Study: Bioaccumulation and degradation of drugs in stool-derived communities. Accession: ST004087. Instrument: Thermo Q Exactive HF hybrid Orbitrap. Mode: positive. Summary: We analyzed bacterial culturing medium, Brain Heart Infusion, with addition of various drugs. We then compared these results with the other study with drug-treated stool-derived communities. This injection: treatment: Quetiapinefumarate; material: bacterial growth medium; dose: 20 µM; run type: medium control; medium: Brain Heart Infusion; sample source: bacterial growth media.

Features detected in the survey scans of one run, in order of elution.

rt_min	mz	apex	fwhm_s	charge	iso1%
2.77	233.150	2.0e6	2	-	-
2.77	722.317	1.8e6	3	-	-
2.77	188.035	1.6e6	2	-	-
2.77	653.362	1.5e6	2	-	-
2.77	357.188	1.5e6	2	-	-
2.77	304.161	1.3e6	2	-	-
2.77	180.087	1.0e6	2	-	-
2.77	432.208	1.0e6	4	-	-
2.77	170.165	8.8e5	3	-	-
2.77	718.361	8.6e5	2	-	-
2.77	167.053	5.9e5	2	-	-
2.77	409.182	4.2e5	4	-	-
2.77	231.098	2.4e6	2	-	-
2.77	364.162	2.2e6	2	-	-
2.77	383.204	2.0e6	3	1	23
2.77	334.144	9.7e5	2	-	-
2.77	693.249	9.0e5	2	-	-
2.77	303.145	8.8e5	2	-	-
2.77	179.128	7.9e5	5	-	-
2.78	230.186	4.6e6	2	-	-
2.78	79.022	4.1e6	11	-	-
2.78	340.198	3.8e6	3	1	17
2.78	656.380	3.2e6	3	1	31
2.78	274.092	1.9e6	4	-	-
2.78	328.694	1.8e6	3	-	-
2.78	265.085	1.5e6	3	-	-
2.78	345.176	1.4e6	5	-	-
2.78	502.250	1.4e6	2	-	-
2.78	259.275	1.2e6	2	-	-
2.78	361.198	1.2e6	3	-	-
2.78	433.193	8.0e5	4	-	-
2.78	136.062	4.8e5	9	-	-
2.78	194.139	4.0e5	2	-	-
2.79	184.073	3.9e6	2	-	-
2.79	389.203	3.5e6	2	-	-
2.79	519.229	3.0e6	2	-	-
2.79	263.106	2.5e6	3	-	-
2.79	545.308	2.2e6	2	1	30
2.79	252.171	2.0e6	3	-	-
2.79	198.124	1.6e6	2	-	-
2.79	64.778	1.4e6	2	-	-
2.79	612.301	1.2e6	1	-	-
2.79	423.260	1.1e6	3	-	-
2.79	327.166	1.1e6	6	-	-
2.79	64.779	1.1e6	2	-	-
2.79	467.262	8.7e5	3	-	-
2.79	573.288	8.2e5	4	-	-
2.79	241.130	5.8e5	5	-	-
2.79	723.321	5.4e5	3	-	-
2.79	376.191	4.4e5	3	-	-
2.79	125.000	2.3e6	2	-	-
2.79	329.182	2.0e6	3	-	-
2.79	551.285	1.9e6	1	-	-
2.79	227.103	1.2e6	4	-	-
2.79	424.219	1.0e6	2	-	-
2.79	390.752	9.2e5	3	-	-
2.79	98.985	6.3e5	1	-	-
2.79	649.864	6.2e5	5	-	-
2.79	447.209	5.8e5	8	-	-
2.79	430.277	5.3e5	5	-	-
2.79	123.055	5.3e5	23	-	-
2.79	144.066	4.8e5	9	-	-
2.79	270.157	4.7e5	3	-	-
2.80	437.251	4.2e6	5	1	19
2.80	109.069	3.9e6	2	-	-
2.80	333.192	3.5e6	2	-	-
2.80	477.219	2.6e6	2	1	27
2.80	325.043	1.7e6	3	-	-
2.80	608.296	1.6e6	1	-	-
2.80	83.061	1.6e6	2	-	-
2.80	440.226	1.3e6	2	-	-
2.80	650.367	1.2e6	3	2	44
2.80	239.139	1.2e6	3	-	-
2.80	289.151	1.2e6	4	-	-
2.80	415.227	9.5e5	1	-	-
2.80	342.070	9.3e5	2	-	-
2.80	598.392	9.2e5	2	-	-
2.80	292.150	9.1e5	3	-	-
2.80	408.198	8.6e5	5	-	-
2.80	460.313	8.3e5	6	-	-
2.80	245.126	8.3e5	2	-	-
2.80	391.182	8.3e5	5	-	-
2.80	262.203	8.1e5	2	-	-
2.80	61.033	7.6e5	2	-	-
2.80	303.155	6.6e5	3	-	-
2.80	316.163	6.3e5	3	-	-
2.80	423.236	6.3e5	9	-	-
2.80	836.928	5.7e5	3	-	-
2.80	488.307	5.4e5	6	-	-
2.80	476.235	5.3e5	6	-	-
2.80	67.290	3.6e5	3	-	-
2.81	102.055	4.5e6	1	-	-
2.81	588.299	2.0e6	2	-	-
2.81	428.287	1.9e6	4	1	21
2.81	390.198	1.4e6	1	-	-
2.81	606.262	1.0e6	2	-	-
2.81	780.498	1.0e6	3	-	-
2.81	442.277	9.1e5	4	-	-
2.81	61.032	8.2e5	2	-	-
2.81	261.194	6.9e5	3	-	-
2.81	302.521	6.8e5	5	-	-
2.81	457.241	6.8e5	5	-	-
2.81	346.161	5.4e5	2	-	-
2.81	490.251	5.3e5	7	-	-
2.81	687.392	5.2e5	2	-	-
2.81	362.156	2.8e6	2	-	-
2.81	319.140	2.6e6	2	-	-
2.81	118.065	1.7e6	19	-	-
2.81	436.241	1.5e6	2	-	-
2.81	248.124	1.5e6	3	-	-
2.81	398.204	1.4e6	2	-	-
2.81	531.278	1.0e6	4	-	-
2.81	98.024	1.0e6	2	-	-
2.81	239.150	8.2e5	2	-	-
2.81	297.108	7.9e5	2	-	-
2.81	226.155	7.8e5	3	-	-
2.81	72.050	6.8e5	4	-	-
2.81	394.128	6.7e5	2	-	-
2.81	486.233	6.3e5	1	-	-
2.81	479.271	5.3e5	3	-	-
2.81	72.051	5.3e5	4	-	-
2.81	377.222	5.1e5	2	-	-
2.81	63.259	4.4e5	1	-	-
2.82	631.323	4.3e6	2	1	39
2.82	359.240	4.2e6	5	1	19
2.82	385.129	3.4e6	1	-	-
2.82	151.079	2.9e6	2	-	-
2.82	302.135	2.5e6	2	-	-
2.82	620.277	2.4e6	2	-	-
2.82	275.125	2.0e6	2	-	-
2.82	199.083	1.7e6	2	-	-
2.82	192.087	1.5e6	3	-	-
2.82	274.140	1.5e6	6	-	-
2.82	149.058	1.5e6	2	-	-
2.82	134.058	1.2e6	1	-	-
2.82	299.100	1.0e6	1	-	-
2.82	155.043	9.2e5	2	-	-
2.82	448.183	9.1e5	2	-	-
2.82	131.034	9.0e5	1	-	-
2.82	70.029	8.4e5	2	-	-
2.82	65.049	8.1e5	3	-	-
2.82	74.024	8.0e5	5	-	-
2.82	85.029	7.6e5	1	-	-
2.82	150.076	7.5e5	2	-	-
2.82	579.829	6.6e5	2	-	-
2.82	65.050	6.4e5	3	-	-
2.82	647.361	6.2e5	1	-	-
2.82	171.076	6.2e5	1	-	-
2.82	318.166	5.7e5	3	-	-
2.82	343.161	5.5e5	2	-	-
2.82	188.176	4.7e6	2	-	-
2.82	389.251	2.9e6	2	1	22
2.82	282.118	2.7e6	5	1	14
2.82	201.087	2.3e6	2	-	-
2.82	678.321	2.1e6	2	-	-
2.82	343.173	1.6e6	2	-	-
2.82	453.246	1.4e6	3	-	-
2.82	162.076	1.4e6	4	-	-
2.82	419.177	1.3e6	5	-	-
2.82	393.225	1.3e6	1	-	-
2.82	189.087	9.7e5	2	-	-
2.82	483.256	8.1e5	3	-	-
2.82	509.272	6.1e5	2	-	-
2.82	422.240	4.3e5	2	-	-
2.82	478.268	3.7e5	2	-	-
2.83	301.151	3.3e6	2	1	19
2.83	566.294	2.7e6	2	1	26
2.83	238.155	2.5e6	3	-	-
2.83	283.650	2.1e6	3	2	28
2.83	373.256	1.6e6	4	-	-
2.83	379.209	1.3e6	3	-	-
2.83	402.271	1.2e6	4	-	-
2.83	218.186	9.5e5	2	-	-
2.83	354.214	9.0e5	2	-	-
2.83	365.218	8.0e5	5	-	-
2.83	395.229	7.7e5	4	-	-
2.83	228.171	7.0e5	3	-	-
2.83	388.219	6.6e5	2	-	-
2.83	232.119	5.1e5	3	-	-
2.83	352.197	4.9e5	1	-	-
2.84	203.139	4.2e6	2	-	-
2.84	364.154	1.7e6	2	-	-
2.84	415.194	1.6e6	2	-	-
2.84	198.053	1.4e6	2	-	-
2.84	212.139	1.4e6	2	-	-
2.84	447.227	1.3e6	2	-	-
2.84	408.234	1.3e6	2	-	-
2.84	359.192	1.0e6	2	-	-
2.84	99.303	4.8e5	3	-	-
2.84	99.305	3.9e5	2	-	-
2.84	466.267	3.6e5	2	-	-
2.84	454.302	3.2e6	3	1	22
2.84	204.098	2.6e6	2	-	-
2.84	458.225	2.1e6	3	1	29
2.84	131.129	1.8e6	2	-	-
2.84	254.150	7.9e5	3	-	-
2.84	374.204	7.5e5	3	-	-
2.84	395.745	4.9e5	3	-	-
2.84	172.121	4.8e5	4	-	-
2.84	272.197	4.4e5	4	-	-
